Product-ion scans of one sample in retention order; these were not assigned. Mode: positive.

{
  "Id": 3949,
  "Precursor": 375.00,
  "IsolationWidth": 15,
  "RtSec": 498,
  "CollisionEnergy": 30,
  "masses": [93.037, 91.058, 329.323, 343.339, 77.042, 357.354, 75.027, 95.086, 57.071, 69.070, 109.101, 83.086, 81.071, 73.047],
  "heights": [100, 76, 57, 54, 48, 36, 30, 27, 27, 22, 22, 22, 19, 19]
}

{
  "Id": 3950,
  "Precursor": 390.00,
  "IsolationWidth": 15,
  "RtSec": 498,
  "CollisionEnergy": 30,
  "masses": [149.023, 327.078, 383.140, 57.071, 71.086, 197.201, 95.086, 93.037, 167.034, 81.070, 69.070, 107.053, 109.101, 377.352],
  "heights": [100, 53, 42, 35, 24, 21, 20, 19, 17, 17, 17, 15, 15, 15]
}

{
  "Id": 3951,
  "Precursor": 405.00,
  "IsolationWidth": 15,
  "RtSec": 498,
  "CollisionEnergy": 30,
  "masses": [399.348, 107.053, 93.037, 400.352, 95.086, 80.948, 57.071, 109.102, 83.086, 91.058, 81.070, 69.070, 147.065, 71.086],
  "heights": [100, 66, 39, 33, 27, 25, 23, 23, 20, 20, 20, 17, 17, 14]
}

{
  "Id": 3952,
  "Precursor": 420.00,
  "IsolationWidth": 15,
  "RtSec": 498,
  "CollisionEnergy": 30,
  "masses": [119.086, 71.086, 149.023, 107.052, 57.071, 93.037, 85.102, 69.070, 171.014, 80.948, 95.086, 185.029, 237.078, 413.266],
  "heights": [100, 93, 78, 73, 62, 57, 55, 32, 29, 28, 27, 24, 23, 23]
}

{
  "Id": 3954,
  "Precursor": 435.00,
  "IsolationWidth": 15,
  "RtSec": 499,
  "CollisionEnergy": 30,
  "masses": [327.078, 57.071, 383.141, 89.060, 239.149, 226.951, 90.977, 69.071, 80.948, 95.086, 185.029, 107.053, 109.101, 93.037],
  "heights": [100, 78, 49, 48, 46, 45, 42, 40, 38, 36, 35, 33, 31, 30]
}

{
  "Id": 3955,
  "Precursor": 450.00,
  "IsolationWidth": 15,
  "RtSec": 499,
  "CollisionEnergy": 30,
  "masses": [428.134, 445.160, 57.071, 59.061, 89.060, 109.102, 95.086, 239.148, 149.023, 69.070, 185.029, 93.037, 429.138, 80.948],
  "heights": [100, 63, 46, 37, 36, 34, 33, 32, 31, 30, 29, 28, 26, 26]
}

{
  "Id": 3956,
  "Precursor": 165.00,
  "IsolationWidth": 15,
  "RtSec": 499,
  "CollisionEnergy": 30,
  "masses": [163.111, 158.600, 109.065, 157.018, 163.039, 158.017, 123.080, 132.958, 89.070, 149.023, 107.086, 81.069, 158.154, 116.966],
  "heights": [100, 44, 42, 41, 40, 38, 31, 29, 25, 24, 23, 23, 22, 20]
}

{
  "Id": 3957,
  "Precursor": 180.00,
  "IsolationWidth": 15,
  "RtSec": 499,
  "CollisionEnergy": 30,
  "masses": [159.013, 116.966, 130.982, 123.080, 144.997, 95.086, 149.023, 163.977, 160.014, 161.009, 132.959, 81.070, 178.107, 121.101],
  "heights": [100, 34, 30, 19, 17, 15, 14, 13, 13, 13, 13, 12, 11, 11]
}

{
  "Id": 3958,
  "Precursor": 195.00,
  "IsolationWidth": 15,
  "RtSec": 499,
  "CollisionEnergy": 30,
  "masses": [187.008, 74.097, 69.070, 156.998, 139.111, 95.086, 89.060, 81.070, 57.071, 109.101, 195.174, 121.101, 137.096, 83.086],
  "heights": [100, 51, 47, 43, 35, 33, 31, 31, 30, 26, 25, 25, 23, 22]
}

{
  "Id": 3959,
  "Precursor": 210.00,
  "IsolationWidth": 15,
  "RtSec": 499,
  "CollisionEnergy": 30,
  "masses": [202.963, 201.024, 186.969, 171.014, 160.916, 80.948, 149.023, 187.008, 141.000, 57.071, 188.948, 209.153, 95.086, 81.070],
  "heights": [100, 45, 32, 29, 21, 16, 15, 15, 14, 13, 12, 11, 10, 10]
}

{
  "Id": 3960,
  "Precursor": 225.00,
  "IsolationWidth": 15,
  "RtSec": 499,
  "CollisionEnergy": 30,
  "masses": [90.977, 215.040, 185.029, 57.071, 95.050, 95.086, 224.128, 201.024, 141.000, 93.070, 81.070, 219.046, 109.101, 69.071],
  "heights": [100, 82, 54, 41, 35, 34, 34, 33, 33, 30, 29, 28, 27, 27]
}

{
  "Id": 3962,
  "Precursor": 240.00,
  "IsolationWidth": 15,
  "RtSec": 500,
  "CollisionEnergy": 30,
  "masses": [237.079, 223.063, 57.071, 238.080, 91.058, 95.086, 81.070, 201.024, 235.169, 231.035, 109.101, 237.147, 93.037, 69.070],
  "heights": [100, 29, 27, 22, 20, 18, 16, 15, 13, 13, 13, 12, 12, 12]
}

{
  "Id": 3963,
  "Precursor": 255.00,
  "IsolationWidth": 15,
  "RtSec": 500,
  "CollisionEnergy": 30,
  "masses": [251.046, 249.185, 57.071, 95.086, 81.070, 69.071, 109.101, 95.049, 83.086, 209.117, 80.948, 71.086, 55.055, 93.037],
  "heights": [100, 73, 59, 41, 36, 36, 35, 28, 27, 27, 26, 26, 25, 24]
}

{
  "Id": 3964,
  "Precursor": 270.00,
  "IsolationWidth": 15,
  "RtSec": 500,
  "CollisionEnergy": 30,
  "masses": [57.071, 71.086, 95.086, 182.096, 109.101, 69.071, 88.076, 83.086, 81.070, 270.315, 218.868, 123.117, 106.086, 67.055],
  "heights": [100, 63, 62, 55, 45, 43, 41, 40, 39, 39, 38, 30, 29, 27]
}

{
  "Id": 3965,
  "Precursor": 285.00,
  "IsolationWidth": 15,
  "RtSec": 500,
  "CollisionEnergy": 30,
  "masses": [284.294, 282.278, 57.071, 69.071, 95.086, 81.070, 149.023, 220.884, 283.259, 71.086, 83.086, 218.869, 109.101, 97.102],
  "heights": [100, 96, 79, 71, 69, 61, 56, 48, 48, 47, 43, 43, 41, 41]
}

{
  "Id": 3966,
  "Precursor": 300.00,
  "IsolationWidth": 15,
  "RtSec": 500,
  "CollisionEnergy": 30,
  "masses": [57.071, 95.086, 93.037, 218.868, 109.101, 282.279, 81.070, 69.070, 83.086, 71.086, 299.061, 123.117, 107.086, 90.977],
  "heights": [100, 82, 75, 70, 68, 62, 59, 54, 44, 42, 41, 40, 40, 40]
}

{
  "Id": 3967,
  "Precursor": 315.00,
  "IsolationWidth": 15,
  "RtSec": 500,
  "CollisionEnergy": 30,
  "masses": [93.037, 91.058, 77.042, 75.027, 79.021, 105.073, 61.011, 73.047, 59.032, 313.273, 57.071, 97.101, 83.086, 69.071],
  "heights": [100, 83, 78, 28, 26, 25, 18, 16, 16, 15, 15, 12, 11, 11]
}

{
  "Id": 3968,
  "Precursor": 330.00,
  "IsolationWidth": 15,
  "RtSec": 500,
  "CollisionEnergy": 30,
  "masses": [93.037, 239.154, 327.077, 75.027, 325.291, 316.193, 326.294, 328.339, 153.069, 240.157, 315.185, 328.082, 152.062, 233.036],
  "heights": [100, 58, 54, 49, 47, 25, 14, 11, 9, 8, 8, 8, 8, 8]
}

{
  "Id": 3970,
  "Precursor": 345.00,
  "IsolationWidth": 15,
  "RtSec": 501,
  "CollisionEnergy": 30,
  "masses": [329.323, 93.037, 77.042, 91.058, 75.027, 59.032, 73.047, 61.011, 330.325, 105.073, 343.339, 97.101, 79.021, 83.086],
  "heights": [100, 78, 68, 68, 53, 37, 31, 31, 27, 25, 16, 13, 13, 11]
}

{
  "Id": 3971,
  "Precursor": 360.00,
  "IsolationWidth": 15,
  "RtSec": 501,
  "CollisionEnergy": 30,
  "masses": [93.037, 353.266, 323.276, 57.071, 75.027, 107.053, 345.318, 95.086, 354.270, 341.304, 81.070, 109.101, 71.086, 97.101],
  "heights": [100, 63, 34, 26, 26, 26, 22, 21, 20, 20, 18, 18, 17, 14]
}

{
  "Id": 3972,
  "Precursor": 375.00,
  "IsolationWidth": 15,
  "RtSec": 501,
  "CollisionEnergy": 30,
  "masses": [93.037, 91.058, 77.042, 329.323, 75.027, 343.338, 57.071, 357.354, 95.086, 71.086, 105.073, 69.070, 83.086, 79.021],
  "heights": [100, 87, 53, 42, 38, 34, 26, 23, 19, 18, 18, 18, 18, 17]
}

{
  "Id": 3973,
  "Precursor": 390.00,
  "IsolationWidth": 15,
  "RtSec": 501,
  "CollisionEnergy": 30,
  "masses": [149.023, 57.071, 71.086, 95.086, 327.078, 93.037, 197.201, 167.034, 69.070, 83.086, 109.102, 81.070, 107.052, 383.140],
  "heights": [100, 30, 22, 20, 19, 18, 17, 17, 17, 15, 14, 13, 13, 12]
}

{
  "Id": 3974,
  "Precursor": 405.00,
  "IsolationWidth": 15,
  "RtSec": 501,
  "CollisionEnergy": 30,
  "masses": [399.348, 107.052, 400.349, 93.037, 80.948, 95.086, 69.071, 401.348, 57.071, 109.101, 147.066, 83.086, 64.978, 81.070],
  "heights": [100, 58, 41, 40, 30, 26, 26, 25, 25, 25, 21, 20, 18, 17]
}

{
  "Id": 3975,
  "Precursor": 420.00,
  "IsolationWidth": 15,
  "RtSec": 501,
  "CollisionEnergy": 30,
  "masses": [119.086, 149.023, 71.086, 107.052, 57.071, 85.102, 93.037, 95.086, 89.060, 185.029, 69.071, 171.014, 237.079, 80.948],
  "heights": [100, 87, 85, 76, 71, 57, 57, 30, 30, 30, 28, 28, 27, 25]
}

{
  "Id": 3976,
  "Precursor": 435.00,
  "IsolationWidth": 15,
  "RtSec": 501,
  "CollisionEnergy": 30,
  "masses": [57.071, 80.948, 89.060, 239.148, 69.070, 107.052, 327.078, 93.037, 83.086, 95.086, 81.070, 185.029, 428.380, 133.086],
  "heights": [100, 99, 96, 90, 78, 71, 68, 62, 58, 57, 56, 54, 51, 48]
}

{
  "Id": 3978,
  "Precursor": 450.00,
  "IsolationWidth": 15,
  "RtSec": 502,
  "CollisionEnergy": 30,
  "masses": [428.134, 445.161, 149.023, 57.071, 89.060, 59.061, 95.086, 93.037, 81.070, 80.948, 185.030, 239.149, 69.070, 109.101],
  "heights": [100, 55, 41, 37, 36, 36, 33, 30, 28, 27, 27, 26, 26, 25]
}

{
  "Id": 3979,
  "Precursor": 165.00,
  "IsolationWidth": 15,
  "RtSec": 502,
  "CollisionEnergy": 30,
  "masses": [163.111, 158.600, 109.065, 157.018, 163.039, 158.017, 132.959, 123.080, 81.069, 149.023, 89.071, 107.086, 158.154, 159.013],
  "heights": [100, 46, 37, 37, 36, 36, 28, 26, 23, 22, 22, 20, 20, 17]
}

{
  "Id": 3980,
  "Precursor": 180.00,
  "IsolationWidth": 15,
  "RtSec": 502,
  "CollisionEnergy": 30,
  "masses": [159.013, 116.966, 130.982, 123.080, 144.997, 95.086, 132.959, 160.013, 149.023, 161.009, 163.977, 81.070, 132.102, 121.101],
  "heights": [100, 36, 27, 20, 16, 16, 16, 14, 14, 13, 12, 11, 11, 10]
}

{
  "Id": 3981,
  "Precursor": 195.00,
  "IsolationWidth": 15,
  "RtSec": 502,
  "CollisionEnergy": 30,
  "masses": [187.009, 74.097, 156.998, 69.070, 95.086, 81.070, 139.111, 57.071, 121.101, 89.060, 107.086, 195.174, 109.101, 93.070],
  "heights": [100, 61, 57, 55, 45, 38, 36, 33, 33, 30, 30, 29, 28, 25]
}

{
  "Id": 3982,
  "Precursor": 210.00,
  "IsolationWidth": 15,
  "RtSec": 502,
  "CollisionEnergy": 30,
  "masses": [202.963, 201.024, 186.969, 171.014, 160.917, 149.023, 80.948, 141.000, 187.008, 188.948, 209.153, 158.027, 57.071, 81.070],
  "heights": [100, 50, 33, 32, 25, 20, 20, 15, 14, 12, 11, 11, 11, 10]
}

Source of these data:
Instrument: Thermo Q Exactive Orbitrap
Run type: standard
Method: positive ion mode, C18 reversed phase
Material: small molecule standard mixes
This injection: sample source: standards (STD); chromatography: Reversed phase; Thermo Hypersil GOLD aQ C18 (100 x 2.1mm,1.9um); pulldowngroup: standards
Data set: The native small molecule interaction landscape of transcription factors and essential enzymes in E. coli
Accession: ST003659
